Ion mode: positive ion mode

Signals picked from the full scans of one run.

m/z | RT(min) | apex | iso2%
177.950 | 0.12 | 7.9e3 | -
220.020 | 0.15 | 6.8e3 | -
231.907 | 0.16 | 7.0e3 | -
220.023 | 0.21 | 6.9e3 | -
177.948 | 0.24 | 8.4e3 | -
218.148 | 0.24 | 1.9e4 | -
290.941 | 0.25 | 9.1e3 | -
220.020 | 0.25 | 7.2e3 | -
232.927 | 0.26 | 6.8e3 | -
272.933 | 0.26 | 5.4e3 | -
204.223 | 0.27 | 2.7e4 | -
295.117 | 0.27 | 1.9e4 | 63
265.143 | 0.27 | 4.3e4 | 40
231.907 | 0.27 | 6.2e3 | -
112.109 | 0.28 | 4.9e4 | -
185.020 | 0.28 | 6.1e3 | -
146.163 | 0.29 | 4.3e4 | -
305.148 | 0.30 | 1.7e4 | -
255.942 | 0.30 | 1.4e4 | -
215.221 | 0.30 | 6.3e3 | -
187.054 | 0.30 | 3.0e4 | 15
257.975 | 0.30 | 2.8e4 | -
225.985 | 0.30 | 1.7e4 | -
259.140 | 0.30 | 1.1e4 | -
126.996 | 0.30 | 1.0e4 | -
168.023 | 0.30 | 7.2e3 | -
186.032 | 0.30 | 5.4e3 | -
112.005 | 0.31 | 4.0e4 | -
111.007 | 0.31 | 3.8e4 | -
82.012 | 0.31 | 3.3e4 | -
151.033 | 0.31 | 3.1e4 | 16
198.938 | 0.31 | 2.6e4 | -
245.234 | 0.31 | 2.3e4 | -
169.044 | 0.31 | 2.0e4 | -
146.027 | 0.31 | 1.7e4 | -
139.985 | 0.31 | 1.5e4 | -
262.007 | 0.31 | 1.4e4 | -
199.611 | 0.31 | 9.7e3 | -
323.091 | 0.31 | 9.6e3 | -
168.562 | 0.31 | 8.1e3 | -
300.073 | 0.31 | 8.0e3 | -
200.971 | 0.31 | 7.0e3 | -
98.958 | 0.31 | 6.7e3 | -
178.120 | 0.31 | 6.0e3 | -
73.529 | 0.31 | 5.7e3 | -
159.559 | 0.31 | 5.5e3 | -
109.073 | 0.31 | 1.5e4 | -
95.057 | 0.31 | 1.5e4 | -
126.100 | 0.31 | 1.1e4 | -
341.098 | 0.31 | 6.8e3 | -
342.100 | 0.31 | 5.5e3 | -
84.078 | 0.32 | 3.5e4 | -
218.151 | 0.32 | 1.2e4 | -
404.994 | 0.32 | 4.4e4 | -
505.094 | 0.32 | 2.3e4 | -
169.092 | 0.32 | 1.9e4 | -
288.920 | 0.32 | 1.6e4 | -
540.971 | 0.32 | 1.4e4 | -
188.172 | 0.32 | 9.4e3 | -
578.937 | 0.33 | 4.7e4 | 18
562.964 | 0.33 | 4.2e4 | -
320.869 | 0.33 | 4.0e4 | -
443.127 | 0.33 | 3.2e4 | -
304.894 | 0.33 | 3.2e4 | -
459.100 | 0.33 | 2.9e4 | -
327.052 | 0.33 | 2.5e4 | -
336.842 | 0.33 | 2.1e4 | -
291.010 | 0.33 | 2.1e4 | -
546.991 | 0.33 | 1.7e4 | -
189.157 | 0.33 | 1.4e4 | -
456.842 | 0.33 | 1.1e4 | -
426.986 | 0.33 | 1.1e4 | -
630.951 | 0.33 | 9.8e3 | -
436.945 | 0.33 | 9.0e3 | -
322.865 | 0.33 | 8.7e3 | -
178.057 | 0.33 | 7.4e3 | -
572.921 | 0.33 | 6.8e3 | -
540.808 | 0.33 | 6.1e3 | -
374.973 | 0.33 | 5.2e4 | -
426.823 | 0.33 | 5.1e4 | -
290.846 | 0.33 | 4.3e4 | -
546.826 | 0.33 | 3.7e4 | -
562.799 | 0.33 | 3.6e4 | -
510.784 | 0.33 | 3.3e4 | -
219.080 | 0.33 | 3.3e4 | -
510.951 | 0.33 | 3.0e4 | -
342.861 | 0.33 | 2.9e4 | -
630.789 | 0.33 | 2.9e4 | -
614.811 | 0.33 | 2.5e4 | -
496.809 | 0.33 | 2.4e4 | -
378.900 | 0.33 | 2.2e4 | -
530.849 | 0.33 | 2.0e4 | -
446.890 | 0.33 | 2.0e4 | -
124.919 | 0.33 | 1.8e4 | -
358.832 | 0.33 | 1.8e4 | -
766.762 | 0.33 | 1.7e4 | -
326.886 | 0.33 | 1.7e4 | -
412.847 | 0.33 | 1.7e4 | -
200.039 | 0.33 | 1.6e4 | -
578.774 | 0.33 | 1.5e4 | -
782.736 | 0.33 | 1.5e4 | -
714.748 | 0.33 | 1.4e4 | -
598.837 | 0.33 | 1.4e4 | -
428.820 | 0.33 | 1.3e4 | -
371.033 | 0.33 | 1.3e4 | -
158.962 | 0.33 | 1.2e4 | -
106.948 | 0.33 | 1.2e4 | -
750.788 | 0.33 | 1.1e4 | -
292.844 | 0.33 | 1.1e4 | -
834.751 | 0.33 | 1.0e4 | -
610.887 | 0.33 | 9.7e3 | -
662.900 | 0.33 | 8.9e3 | -
464.861 | 0.33 | 8.3e3 | -
351.988 | 0.33 | 7.8e3 | -
231.988 | 0.34 | 5.0e4 | -
387.004 | 0.34 | 2.4e4 | -
197.098 | 0.34 | 1.0e4 | -
179.088 | 0.34 | 7.1e3 | -
233.984 | 0.34 | 6.8e3 | -
201.931 | 0.34 | 6.1e4 | -
213.074 | 0.34 | 2.2e4 | -
196.874 | 0.34 | 2.0e4 | -
212.850 | 0.34 | 1.7e4 | -
180.902 | 0.35 | 1.2e4 | -
176.119 | 0.35 | 6.1e4 | -
156.075 | 0.35 | 5.0e4 | -
158.089 | 0.35 | 4.4e4 | -
110.068 | 0.35 | 4.0e4 | -
332.957 | 0.35 | 2.8e4 | -
169.983 | 0.35 | 2.3e4 | -
185.958 | 0.35 | 2.2e4 | -
369.025 | 0.35 | 2.1e4 | -
353.052 | 0.35 | 1.7e4 | -
479.957 | 0.35 | 1.6e4 | -
189.134 | 0.35 | 1.4e4 | -
399.141 | 0.35 | 1.3e4 | -
290.145 | 0.35 | 1.2e4 | -
162.954 | 0.35 | 1.2e4 | -
305.917 | 0.35 | 8.0e3 | -
157.105 | 0.35 | 7.3e3 | -
169.056 | 0.35 | 6.9e3 | -
221.017 | 0.35 | 6.1e3 | -
350.931 | 0.35 | 6.1e3 | -
151.046 | 0.35 | 5.7e3 | -
348.931 | 0.36 | 2.3e4 | -
367.138 | 0.36 | 2.3e4 | -
137.068 | 0.36 | 2.1e4 | -
124.997 | 0.36 | 1.7e4 | -
467.970 | 0.36 | 8.3e3 | -
414.001 | 0.36 | 7.9e3 | -
304.161 | 0.36 | 7.6e3 | -
304.998 | 0.36 | 6.5e3 | -
159.075 | 0.36 | 5.2e4 | -
489.117 | 0.36 | 4.6e4 | -
283.017 | 0.36 | 3.6e4 | -
84.042 | 0.36 | 3.3e4 | -
219.047 | 0.36 | 3.2e4 | -
126.019 | 0.36 | 2.3e4 | -
298.992 | 0.36 | 2.0e4 | -
511.098 | 0.36 | 1.9e4 | -
102.052 | 0.36 | 1.3e4 | -
336.945 | 0.36 | 5.4e3 | -
324.048 | 0.37 | 8.8e3 | -
284.078 | 0.37 | 7.6e3 | -
344.083 | 0.37 | 7.2e3 | -
382.080 | 0.37 | 6.5e3 | -
381.082 | 0.37 | 4.2e4 | -
114.063 | 0.37 | 1.7e4 | -
129.063 | 0.37 | 1.6e4 | -
112.997 | 0.37 | 1.4e4 | -
370.072 | 0.37 | 8.6e3 | -
262.100 | 0.37 | 5.5e3 | -
527.159 | 0.38 | 5.9e4 | 4
543.134 | 0.38 | 4.8e4 | 9
288.246 | 0.38 | 4.5e4 | -
274.090 | 0.38 | 2.0e4 | -
171.147 | 0.38 | 1.5e4 | -
730.237 | 0.38 | 6.4e3 | -
503.007 | 0.38 | 5.7e3 | -
158.125 | 0.38 | 5.5e3 | -
298.051 | 0.38 | 2.5e4 | -
332.095 | 0.38 | 2.3e4 | -
348.069 | 0.38 | 2.1e4 | -
264.118 | 0.38 | 2.0e4 | -
244.078 | 0.38 | 1.6e4 | -
228.975 | 0.38 | 1.4e4 | -
292.103 | 0.38 | 1.2e4 | -
487.033 | 0.38 | 1.1e4 | -
138.052 | 0.38 | 8.3e3 | -
308.090 | 0.38 | 8.2e3 | -
427.306 | 0.38 | 7.7e3 | -
568.185 | 0.38 | 7.3e3 | -
471.059 | 0.38 | 6.5e3 | -
260.050 | 0.38 | 5.9e3 | -
584.160 | 0.38 | 5.9e3 | -
563.018 | 0.38 | 5.2e3 | -
102.089 | 0.39 | 3.5e4 | -
689.212 | 0.39 | 3.4e4 | -
705.188 | 0.39 | 2.9e4 | 11
317.191 | 0.39 | 1.2e4 | -
369.247 | 0.39 | 9.5e3 | -
329.193 | 0.39 | 7.3e3 | -
276.116 | 0.39 | 6.0e3 | -
247.041 | 0.40 | 5.0e4 | -
230.094 | 0.40 | 2.3e4 | -
517.263 | 0.40 | 1.6e4 | -
345.212 | 0.40 | 1.4e4 | -
263.015 | 0.40 | 1.3e4 | -
186.106 | 0.40 | 1.3e4 | -
461.272 | 0.40 | 1.3e4 | -
272.169 | 0.40 | 1.3e4 | -
363.185 | 0.40 | 1.2e4 | -
371.056 | 0.40 | 1.1e4 | -
360.224 | 0.40 | 1.1e4 | -
343.207 | 0.40 | 1.0e4 | -
362.010 | 0.40 | 8.8e3 | -
314.084 | 0.40 | 8.4e3 | -
851.266 | 0.40 | 7.4e3 | -
375.219 | 0.40 | 7.1e3 | -
231.095 | 0.40 | 7.0e3 | -
546.302 | 0.40 | 6.3e3 | -
867.239 | 0.40 | 5.6e3 | -
403.082 | 0.40 | 5.6e3 | -
373.218 | 0.40 | 5.1e3 | -
361.184 | 0.40 | 2.3e4 | -
188.126 | 0.40 | 2.1e4 | -
277.100 | 0.40 | 2.1e4 | -
112.048 | 0.40 | 1.9e4 | -
136.059 | 0.40 | 1.7e4 | -
176.035 | 0.40 | 1.4e4 | -
346.041 | 0.40 | 9.7e3 | -
194.046 | 0.40 | 9.2e3 | -
88.018 | 0.40 | 7.4e3 | -
152.054 | 0.40 | 7.2e3 | -
238.036 | 0.40 | 7.0e3 | -
187.106 | 0.40 | 6.9e3 | -
330.057 | 0.40 | 6.5e3 | -
125.068 | 0.40 | 6.4e3 | -
192.157 | 0.41 | 1.4e4 | -
327.066 | 0.41 | 1.2e4 | -
275.933 | 0.41 | 7.1e3 | -
172.130 | 0.41 | 6.8e3 | -
189.123 | 0.41 | 5.8e3 | -
282.116 | 0.41 | 5.7e3 | -
173.091 | 0.41 | 5.2e3 | -
179.987 | 0.41 | 5.2e3 | -
145.047 | 0.42 | 6.4e3 | -
147.110 | 0.42 | 5.6e3 | -
296.065 | 0.42 | 9.9e3 | -
279.092 | 0.42 | 7.8e3 | -
316.993 | 0.43 | 8.3e3 | -
136.929 | 0.43 | 3.1e4 | -
265.020 | 0.43 | 1.2e4 | -
204.994 | 0.43 | 9.0e3 | -
161.977 | 0.44 | 9.4e3 | -
193.928 | 0.44 | 7.3e3 | -
218.980 | 0.46 | 1.3e4 | -
218.151 | 0.46 | 5.5e3 | -
195.966 | 0.47 | 2.0e4 | -
270.952 | 0.47 | 1.2e4 | -
172.974 | 0.47 | 8.0e3 | -
232.010 | 0.48 | 6.0e3 | -
265.023 | 0.48 | 1.0e4 | -
215.089 | 0.50 | 5.3e3 | -
128.949 | 0.51 | 1.4e4 | -
236.070 | 0.51 | 1.5e4 | -
277.103 | 0.52 | 1.3e4 | -
136.060 | 0.52 | 1.0e4 | -
152.054 | 0.52 | 9.7e3 | -
156.039 | 0.52 | 7.8e3 | -
159.967 | 0.52 | 5.2e3 | -
241.978 | 0.52 | 4.4e4 | -
88.951 | 0.52 | 3.3e4 | -
140.999 | 0.52 | 2.2e4 | -
77.037 | 0.52 | 1.9e4 | -
273.954 | 0.52 | 1.4e4 | -
88.020 | 0.52 | 1.4e4 | -
202.037 | 0.53 | 1.5e4 | -
167.011 | 0.53 | 5.5e3 | -
280.092 | 0.53 | 5.5e3 | -
266.073 | 0.54 | 1.1e4 | -
282.047 | 0.54 | 1.1e4 | -
267.059 | 0.54 | 1.0e4 | -
189.122 | 0.54 | 1.0e4 | -
150.980 | 0.54 | 7.3e3 | -
181.007 | 0.54 | 5.7e3 | -
196.986 | 0.54 | 2.6e4 | -
361.184 | 0.54 | 2.4e4 | -
327.067 | 0.54 | 1.9e4 | -
186.112 | 0.54 | 1.5e4 | -
371.113 | 0.54 | 1.1e4 | -
210.017 | 0.54 | 9.1e3 | -
259.134 | 0.54 | 7.6e3 | -
484.114 | 0.54 | 7.3e3 | -
228.078 | 0.54 | 7.2e3 | -
146.027 | 0.54 | 6.7e3 | -
112.050 | 0.55 | 3.1e4 | -
192.158 | 0.55 | 1.5e4 | -
324.058 | 0.55 | 1.3e4 | -
346.036 | 0.55 | 7.9e3 | -
515.150 | 0.55 | 6.1e3 | -
226.961 | 0.55 | 3.3e4 | -
124.039 | 0.55 | 2.4e4 | -
309.049 | 0.55 | 1.9e4 | -
262.126 | 0.55 | 1.3e4 | -
220.023 | 0.55 | 8.7e3 | -
201.007 | 0.56 | 4.0e4 | -
110.010 | 0.56 | 3.8e4 | -
152.002 | 0.56 | 3.5e4 | -
237.027 | 0.56 | 3.4e4 | -
170.012 | 0.56 | 3.3e4 | -
110.974 | 0.56 | 2.9e4 | -
159.014 | 0.56 | 2.9e4 | -
113.963 | 0.56 | 2.8e4 | -
128.985 | 0.56 | 2.2e4 | -
136.024 | 0.56 | 1.9e4 | -
119.018 | 0.56 | 1.8e4 | -
252.988 | 0.56 | 1.2e4 | -
173.012 | 0.56 | 9.6e3 | -
154.034 | 0.56 | 8.4e3 | -
260.043 | 0.56 | 6.2e3 | -
315.024 | 0.56 | 5.5e3 | -
188.022 | 0.56 | 2.7e4 | -
297.014 | 0.56 | 1.6e4 | -
145.048 | 0.56 | 1.1e4 | -
316.986 | 0.56 | 7.1e3 | -
346.996 | 0.57 | 1.9e4 | -
204.380 | 0.57 | 7.3e3 | -
393.000 | 0.57 | 6.1e3 | -
134.116 | 0.57 | 3.7e4 | -
158.504 | 0.57 | 5.4e3 | -
183.006 | 0.57 | 5.2e3 | -
302.972 | 0.58 | 9.3e3 | -
96.043 | 0.59 | 7.5e3 | -
135.028 | 0.59 | 6.9e3 | -
337.054 | 0.59 | 6.8e3 | -
87.026 | 0.59 | 5.7e3 | -
265.023 | 0.60 | 2.4e4 | -
324.044 | 0.60 | 1.8e4 | 6
308.089 | 0.60 | 1.7e4 | -
193.003 | 0.60 | 2.8e4 | -
110.034 | 0.61 | 4.2e4 | -
357.036 | 0.61 | 2.9e4 | -
272.967 | 0.61 | 2.7e4 | -
374.028 | 0.61 | 2.5e4 | -
311.031 | 0.61 | 2.2e4 | -
295.062 | 0.61 | 1.3e4 | -
156.020 | 0.61 | 1.3e4 | -
108.512 | 0.61 | 9.8e3 | -
120.019 | 0.61 | 9.7e3 | -
239.006 | 0.61 | 7.6e3 | -
288.029 | 0.61 | 5.9e3 | -
401.063 | 0.61 | 5.9e3 | -
206.021 | 0.61 | 5.9e3 | -
341.060 | 0.61 | 5.8e3 | -
292.000 | 0.61 | 5.7e3 | -
138.668 | 0.61 | 5.6e3 | -
205.021 | 0.61 | 2.7e4 | -
237.989 | 0.61 | 2.3e4 | -
409.001 | 0.61 | 2.0e4 | -
247.138 | 0.61 | 1.4e4 | -
117.517 | 0.61 | 1.1e4 | -
236.970 | 0.61 | 9.5e3 | -
94.039 | 0.61 | 6.3e3 | -
358.046 | 0.61 | 5.9e3 | -
88.000 | 0.61 | 5.3e3 | -
247.141 | 0.62 | 1.2e4 | -
229.152 | 0.64 | 1.2e4 | -
347.025 | 0.64 | 5.9e3 | -
166.071 | 0.64 | 5.8e3 | -
229.155 | 0.64 | 1.3e4 | -
258.943 | 0.64 | 6.2e3 | -
404.015 | 0.65 | 5.9e3 | -
110.008 | 0.65 | 2.4e4 | -
282.119 | 0.68 | 5.3e4 | -
150.077 | 0.68 | 1.9e4 | -
405.209 | 0.69 | 1.2e4 | -
288.962 | 0.69 | 8.4e3 | -
125.516 | 0.69 | 7.2e3 | -
236.992 | 0.70 | 5.3e4 | -
136.014 | 0.70 | 4.9e4 | -
130.050 | 0.70 | 3.7e4 | -
110.035 | 0.70 | 2.8e4 | -
232.013 | 0.70 | 1.3e4 | -
320.029 | 0.70 | 1.0e4 | -
343.020 | 0.70 | 8.9e3 | -
158.154 | 0.70 | 8.0e3 | -
172.014 | 0.70 | 7.5e3 | -
278.020 | 0.70 | 7.0e3 | -
366.031 | 0.70 | 5.6e3 | -
297.040 | 0.70 | 5.1e3 | -
241.153 | 0.70 | 1.1e4 | -
250.025 | 0.70 | 9.5e3 | -
255.006 | 0.70 | 8.4e3 | -
273.038 | 0.70 | 8.3e3 | -
167.996 | 0.70 | 7.0e3 | -
227.032 | 0.70 | 5.9e3 | -
84.044 | 0.70 | 5.8e3 | -
290.134 | 0.70 | 5.3e3 | -
241.156 | 0.71 | 1.1e4 | -
